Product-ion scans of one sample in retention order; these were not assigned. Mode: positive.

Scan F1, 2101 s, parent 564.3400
219.1102:11 260.0984:12 346.1505:100 346.7807:5 546.4222:4 547.3723:2

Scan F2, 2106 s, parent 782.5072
124.9992:3 146.9810:2 184.0724:73 203.1414:2 219.1733:100 234.1843:1 260.1632:51 303.1689:22 346.1747:32

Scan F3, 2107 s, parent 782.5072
184.0357:10 219.1049:5 244.1186:2 260.1435:41 303.1293:8 346.1650:43 564.3516:100 565.3541:1 641.5577:5 722.8715:1 723.5764:7 764.5580:3

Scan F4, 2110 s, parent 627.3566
171.2121:2 195.0254:21 203.1768:4 269.2489:5 311.2084:2 315.1751:2 339.3308:2 341.3701:100 342.2088:4 343.2966:3 371.2478:2 372.1713:2 395.4164:3 411.3699:2 442.4035:4 465.3142:2 511.4318:2 551.6525:3 563.6112:2 564.7428:7 567.2499:4 569.3113:4 571.3859:5 581.6329:2 582.4889:4 608.8788:5 609.6024:8 610.4987:7

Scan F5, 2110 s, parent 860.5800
120.9654:20 175.9314:4 184.0723:36 188.0820:4 207.9970:100 235.9037:4 321.8385:5 341.3014:4 349.9742:4 436.8778:4 589.1329:4 612.9060:5 621.9303:4 653.5452:21 665.0323:6 675.5236:33 765.3834:4 773.4957:21

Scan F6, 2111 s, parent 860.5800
207.9676:11 504.2453:4 563.4051:4 576.3564:3 638.7654:3 652.4581:4 653.5475:18 657.5868:10 670.5168:10 673.5668:6 675.0027:8 675.6577:100 686.4860:3 693.5101:6 740.5894:4 742.6925:3 762.6660:19 763.5634:5 773.5280:87 784.8042:4 801.6921:4 802.5610:4 810.5184:6 814.6458:3 824.7834:10 828.5626:9 842.6367:45 843.5029:15

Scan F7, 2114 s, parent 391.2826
71.1026:11 113.0732:27 148.9571:95 166.9962:22 260.2567:3 261.1033:19 279.1146:100 328.2148:1 331.3215:1 355.3916:1 373.3879:5

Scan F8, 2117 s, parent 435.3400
85.0922:41 86.0850:27 99.1301:27 127.0890:81 128.0795:59 129.1524:14 141.0999:81 142.1263:60 143.1909:20 211.0427:14 275.2389:32 276.1946:88 277.1546:66 289.2017:56 290.2018:94 291.1736:100 294.1570:28 295.1938:29 308.2092:30 309.1915:33 320.9776:24 322.9420:71 324.9976:31 375.3631:15 377.3730:12 390.2966:12 399.4073:11 417.3470:93

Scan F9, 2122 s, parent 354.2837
103.0823:100 175.0360:78 266.9729:2 309.2328:3 319.2043:1 336.2660:11 337.2213:35

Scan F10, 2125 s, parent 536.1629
100.1119:1 147.0649:4 149.0442:66 167.0547:15 207.0302:1 221.0834:13 223.0623:7 225.0419:8 239.0942:6 281.0500:74 283.0287:2 285.0081:1 299.0606:100 324.9820:1 326.9644:8 341.0164:8 344.9749:36 355.0693:3 359.0275:12 399.0066:1 415.0352:17

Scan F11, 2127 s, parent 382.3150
103.0572:100 121.9783:2 123.0514:3 137.1201:2 173.0936:2 175.0738:60 189.1601:3 209.0576:2 222.1232:5 224.2124:2 225.1725:2 247.1296:2 252.1343:2 285.0746:2 293.3161:2 294.2106:2 308.2306:2 319.3625:3 322.2928:4 323.4024:9 324.2655:2 336.0767:5 337.2591:25 338.2360:3 340.3730:2 347.4069:4 364.3569:34 365.3692:17

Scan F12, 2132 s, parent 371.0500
111.0349:3 128.9898:11 146.9819:10 160.9933:2 194.9905:23 203.0867:2 237.1062:2 241.1197:11 252.8976:2 259.0938:38 268.3187:3 269.0102:5 282.9667:3 287.0030:2 294.9800:11 308.2748:1 309.2899:2 310.9032:8 313.1430:1 315.1703:1 326.2996:3 328.9506:100 329.6829:3 352.2437:5 353.0718:27 354.1281:3 355.0190:67 355.9852:2

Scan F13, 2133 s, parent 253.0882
59.0597:39 85.0885:2 95.1191:4 113.1036:2 123.1305:3 125.1247:5 127.0875:2 137.0836:4 141.0504:3 143.1082:3 147.0894:3 149.1458:5 155.1211:6 165.1622:4 169.0487:12 175.1566:2 177.0831:3 179.1819:6 183.1856:3 189.1660:4 193.0900:28 195.0170:63 207.1591:20 211.0247:77 217.2575:31 225.1385:8 235.1471:100 236.1655:3

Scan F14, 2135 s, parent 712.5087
263.2485:15 301.3604:41 320.3693:18 341.4131:26 361.3337:26 375.3595:45 376.3868:24 393.3149:29 398.3130:16 449.4316:19 450.3459:34 455.4206:19 456.8337:25 459.9497:17 461.3627:15 473.7921:18 525.5061:15 538.6682:21 576.5186:44 585.4634:26 588.6316:17 591.5635:23 614.5062:59 649.6838:40 656.4977:19 667.5801:31 694.4867:100 695.4907:45

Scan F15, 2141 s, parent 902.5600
439.4385:8 455.4685:8 469.4132:8 597.5872:13 603.6851:16 617.9153:9 642.7753:10 646.4435:12 697.6143:10 715.6075:6 717.7412:31 740.5155:31 741.4741:12 756.5918:14 770.8433:7 799.7941:8 814.8254:10 815.5928:100 816.5790:29 817.7375:18 842.4524:25 848.7166:15 852.5879:11 853.5612:6 858.4226:13 866.9196:13 870.6799:18 884.8115:49

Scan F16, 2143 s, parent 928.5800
286.9429:45 287.9883:7 313.2869:3 623.5601:100 624.4259:2 663.6771:2 664.5430:7 672.4718:1 686.5723:2 766.6385:2 792.5449:1 870.6936:2 883.6232:3 910.5919:3

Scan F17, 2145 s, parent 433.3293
85.1062:28 99.1240:12 127.0640:60 141.0714:63 148.9993:11 167.1085:1 275.1302:88 287.3554:2 289.1059:100 293.1661:21 307.1562:21 320.9967:2 323.0160:2

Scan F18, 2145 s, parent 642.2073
116.0407:1 149.0444:6 221.0821:4 221.1246:1 223.0624:16 225.0416:4 231.9255:1 237.0780:43 239.0930:3 266.9999:4 271.9898:1 281.0500:13 285.0080:27 297.0823:2 299.0602:21 311.1000:2 341.0166:11 355.0682:100 359.0266:20 371.1012:5 429.0870:5 432.1346:1 437.4927:1 446.1479:1 584.4972:1

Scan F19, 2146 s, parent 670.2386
206.9800:5 223.0146:16 266.9731:1 281.0274:3 297.1346:2 354.2899:1 355.0963:100 369.1829:2 370.2933:3 371.1137:78 407.0698:3 408.1351:2 429.1196:6 445.1256:45 463.1970:7 464.2437:2 519.2755:1 571.3913:1 572.5931:1 577.0851:8 591.6708:2 593.1273:80 593.7318:4 607.1744:18 652.4783:1

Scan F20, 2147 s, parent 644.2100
109.1022:5 120.8754:5 149.0443:10 193.9503:5 221.0860:5 223.0613:13 225.0573:10 237.0780:45 238.0786:12 239.0742:30 250.0984:5 281.0505:18 283.0459:10 285.0079:29 286.0100:7 287.0045:18 299.0610:20 301.0571:17 318.0804:6 343.0148:9 355.0685:52 356.0684:33 357.0660:100 361.0276:14 405.1679:6 431.0881:8 504.9621:5 524.4981:6

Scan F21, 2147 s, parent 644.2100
206.9237:2 208.9924:2 222.9902:8 224.0275:3 224.9962:5 355.0548:15 356.0670:9 357.0174:26 371.0620:19 372.0875:11 373.0662:30 430.1504:1 431.0850:2 445.1718:5 446.1808:4 447.0931:22 579.1608:6 593.2870:3 595.0634:100 595.6829:3 609.2156:18

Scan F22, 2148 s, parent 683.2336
290.8130:13 313.2475:16 327.3927:13 371.3238:14 386.3733:12 397.3279:13 399.2491:13 489.5644:19 498.4847:24 503.5324:15 504.2726:14 558.5286:16 585.5673:36 596.3088:18 601.6274:14 605.4279:19 609.1199:31 619.6198:21 620.5153:27 623.3346:27 624.5099:83 625.6457:40 629.0278:17 637.4468:47 638.4087:63 664.5424:35 665.4529:100 674.2373:21

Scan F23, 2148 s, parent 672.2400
207.0524:2 223.0294:8 223.9951:4 225.0694:5 281.0774:2 283.0524:2 299.0854:2 355.0921:30 356.0882:22 357.0948:54 371.0847:24 372.1275:18 373.1321:44 429.2432:2 430.0804:3 431.1010:5 445.1713:10 446.1778:11 447.1365:30 573.5930:3 579.2143:8 593.4721:4 595.0771:100 595.7382:2 609.2225:16 653.6366:1 654.5527:2 655.5547:3

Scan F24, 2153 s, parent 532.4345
100.1118:100 126.1582:3 127.0706:3 193.2440:3 249.0743:3 268.0959:3 289.0561:3 375.1706:59 424.4112:4 431.2317:37 443.8429:3 446.8065:3 461.3199:3 487.2961:17

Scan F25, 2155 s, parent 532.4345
168.9936:2 238.2395:1 255.1385:1 269.2263:2 295.1549:2 313.2810:3 351.3894:2 402.4517:3 405.3205:2 419.1423:2 427.4052:3 431.1743:28 433.3246:57 435.2588:3 451.3616:5 458.2999:3 459.3757:2 469.2663:10 472.3073:9 476.3857:2 487.2934:100 488.0064:5 496.4997:3 497.4301:2 513.8079:6 514.5062:20 515.3632:32 522.4177:4

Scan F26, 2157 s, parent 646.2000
209.0285:1 223.1350:4 224.1280:2 225.0519:5 226.1305:2 227.0789:1 355.1201:5 356.1081:6 357.0896:18 358.0681:10 359.0487:10 371.1573:5 372.1258:7 373.1032:21 374.0908:11 375.1161:16 431.0589:1 432.2270:2 433.2347:1 447.1418:11 448.1930:5 449.1462:10 581.1742:6 595.4296:3 597.1132:100 610.0743:1 611.2530:18 628.5413:2

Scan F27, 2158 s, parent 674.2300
208.2252:3 209.0787:3 223.0338:4 223.9267:4 224.9878:7 355.0910:11 356.0808:16 357.0622:45 358.1825:25 359.0471:30 371.1184:6 372.1970:10 373.1015:32 374.1288:20 375.1037:26 446.2326:4 447.1467:17 448.1315:10 449.1851:21 489.3649:3 580.5509:3 581.2432:6 595.5633:4 597.0274:100 611.3010:23 655.6000:6 656.6007:8 657.5576:4

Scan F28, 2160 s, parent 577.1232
165.1407:7 195.0999:8 207.2046:8 219.1814:12 221.0954:70 237.1810:15 239.2225:14 265.1806:39 281.0487:44 320.2214:10 337.1863:7 355.0817:84 383.3268:9 415.0450:31 418.8528:7 448.2123:7 459.5428:8 477.3506:10 479.4323:10 489.3016:42 503.4208:14 516.4785:7 517.4355:16 519.3289:9 532.4435:9 558.4865:39 559.4955:100 560.5018:26

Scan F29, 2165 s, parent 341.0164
97.1229:13 123.1447:14 135.0699:8 137.0259:10 193.0398:10 197.2264:8 209.1000:13 239.1414:15 245.2488:9 253.1719:18 265.2923:8 266.2763:32 267.2306:25 281.2890:60 283.2458:15 285.1789:41 294.2238:8 295.2895:17 296.2281:9 299.2353:52 304.2516:19 305.3119:24 309.2421:11 322.3398:49 323.2278:100 324.1059:14 325.0230:71 326.0573:44

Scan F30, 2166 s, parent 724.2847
360.3062:11 361.3719:28 364.2770:86 365.2736:29 366.3079:13 390.3226:13 441.1239:9 446.4319:9 533.5638:13 539.5548:56 570.5731:12 582.5122:9 583.6663:44 593.1135:12 598.5994:12 599.6195:13 600.5927:17 624.8984:9 625.5605:49 626.4585:44 637.4136:14 661.6411:46 664.5397:24 665.6073:12 679.5557:19 705.6427:24 706.6565:100 707.6102:16

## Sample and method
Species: Mus musculus
Instrument: LTQ Orbitrap Velos
Material: lung
Method: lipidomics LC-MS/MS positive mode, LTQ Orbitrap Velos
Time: 4 days
Study: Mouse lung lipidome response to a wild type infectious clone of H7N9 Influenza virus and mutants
